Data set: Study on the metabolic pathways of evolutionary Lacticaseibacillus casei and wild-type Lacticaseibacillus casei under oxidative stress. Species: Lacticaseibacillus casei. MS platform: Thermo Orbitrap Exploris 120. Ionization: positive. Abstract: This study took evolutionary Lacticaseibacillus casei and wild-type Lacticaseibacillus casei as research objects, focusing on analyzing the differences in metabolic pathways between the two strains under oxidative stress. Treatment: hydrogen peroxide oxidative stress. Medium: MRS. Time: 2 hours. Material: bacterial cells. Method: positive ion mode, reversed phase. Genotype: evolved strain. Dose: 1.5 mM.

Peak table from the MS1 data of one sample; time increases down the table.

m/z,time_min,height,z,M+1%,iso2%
518.4049,7.24,4.9e6,1,29,-
473.3987,7.24,3.8e6,1,30,-
619.5275,7.24,3.5e6,1,43,14
474.3788,7.24,3.5e6,-,-,-
628.4418,7.24,2.1e6,1,38,-
846.7022,7.24,2.0e6,1,59,-
435.3080,7.26,3.4e6,1,28,-
786.5942,7.27,1.1e7,1,46,13
791.5492,7.27,6.4e6,1,67,24
519.8490,7.27,2.1e6,2,51,-
589.3708,7.28,2.5e6,-,-,-
224.1279,7.28,5.8e6,-,-,-
584.4153,7.28,2.4e6,-,-,-
540.3895,7.29,2.8e6,1,32,-
118.0862,7.29,1.3e7,-,-,-
545.3448,7.29,4.6e6,1,37,7
496.3632,7.29,2.8e6,1,28,-
457.2925,7.29,2.4e6,1,32,-
753.4748,7.29,1.9e6,1,50,-
884.6309,7.29,1.9e6,1,55,-
501.3186,7.30,5.3e6,1,29,-
641.4346,7.30,3.4e6,2,66,-
643.9121,7.30,3.1e6,2,72,-
748.5226,7.30,2.4e6,1,28,-
619.4215,7.32,4.2e6,2,75,-
747.5233,7.32,2.9e6,-,-,-
742.5681,7.32,5.1e6,1,43,-
621.8988,7.32,4.2e6,2,70,-
89.0082,7.33,4.4e6,-,-,-
358.7423,7.33,4.0e6,1,21,-
401.2166,7.34,9.6e6,2,49,-
223.9882,7.34,7.2e6,-,-,-
421.7299,7.34,5.6e6,2,63,-
597.4083,7.34,4.2e6,2,77,-
599.8857,7.34,3.6e6,2,54,-
364.2543,7.34,3.5e6,-,-,-
357.7335,7.34,3.3e6,2,48,-
325.9373,7.34,2.7e6,-,-,-
100.0756,7.34,1.0e7,-,-,-
174.9566,7.34,4.9e6,-,-,-
176.9528,7.34,2.7e6,-,-,-
243.8841,7.34,2.1e6,-,-,-
92.5033,7.35,1.1e7,-,-,-
286.9061,7.35,6.9e6,1,20,20
337.2203,7.35,5.5e6,2,50,-
338.2289,7.35,4.6e6,2,45,-
384.7676,7.35,3.9e6,2,43,-
402.2145,7.35,3.8e6,2,50,-
112.5174,7.35,3.2e6,-,-,-
422.7281,7.35,2.7e6,2,47,-
442.2431,7.35,2.4e6,2,57,-
345.7337,7.35,2.3e6,2,35,-
359.2436,7.35,2.2e6,-,-,-
379.2551,7.35,2.2e6,2,44,-
339.2259,7.35,2.1e6,2,50,-
133.5299,7.35,4.4e6,-,-,-
181.0144,7.35,2.1e6,-,-,-
89.0082,7.36,1.4e7,-,-,-
94.0450,7.36,1.2e7,-,-,-
92.0049,7.36,3.8e6,-,-,-
285.9104,7.36,2.7e6,-,-,-
211.0103,7.36,2.5e6,-,-,-
325.2203,7.36,2.0e6,-,-,-
140.9956,7.36,1.2e7,-,-,-
101.5086,7.36,3.2e6,-,-,-
291.8895,7.36,2.7e6,-,-,-
143.9808,7.36,2.5e6,-,-,-
144.9567,7.36,2.5e6,-,-,-
293.8850,7.36,2.3e6,-,-,-
120.0255,7.36,2.1e6,-,-,-
132.0320,7.36,2.0e6,-,-,-
98.9614,7.36,1.9e6,-,-,-
143.9589,7.36,1.5e7,-,-,-
73.5318,7.36,1.0e7,-,-,-
226.0119,7.36,8.9e6,1,9,44
156.9905,7.36,8.5e6,-,-,-
100.0111,7.36,7.7e6,-,-,-
188.9784,7.36,7.1e6,-,-,-
145.9543,7.36,6.1e6,-,-,-
92.0063,7.36,5.8e6,-,-,-
113.5183,7.36,5.1e6,-,-,-
142.9911,7.36,4.9e6,-,-,-
334.9115,7.36,4.0e6,-,-,-
332.9160,7.36,4.0e6,-,-,-
70.9913,7.36,3.8e6,-,-,-
184.0015,7.36,3.7e6,-,-,-
133.0330,7.36,3.3e6,-,-,-
82.5371,7.36,2.8e6,-,-,-
119.5279,7.36,2.7e6,-,-,-
95.0438,7.36,2.6e6,-,-,-
115.9641,7.36,2.5e6,-,-,-
190.9781,7.36,2.1e6,-,-,-
94.5451,7.36,2.0e6,-,-,-
134.5297,7.36,1.9e6,-,-,-
114.0164,7.37,1.2e7,-,-,-
125.9861,7.37,1.2e7,-,-,-
185.9832,7.37,1.2e7,-,-,-
132.0350,7.37,1.0e7,-,-,-
93.5032,7.37,4.7e6,-,-,-
181.9881,7.37,4.2e6,-,-,-
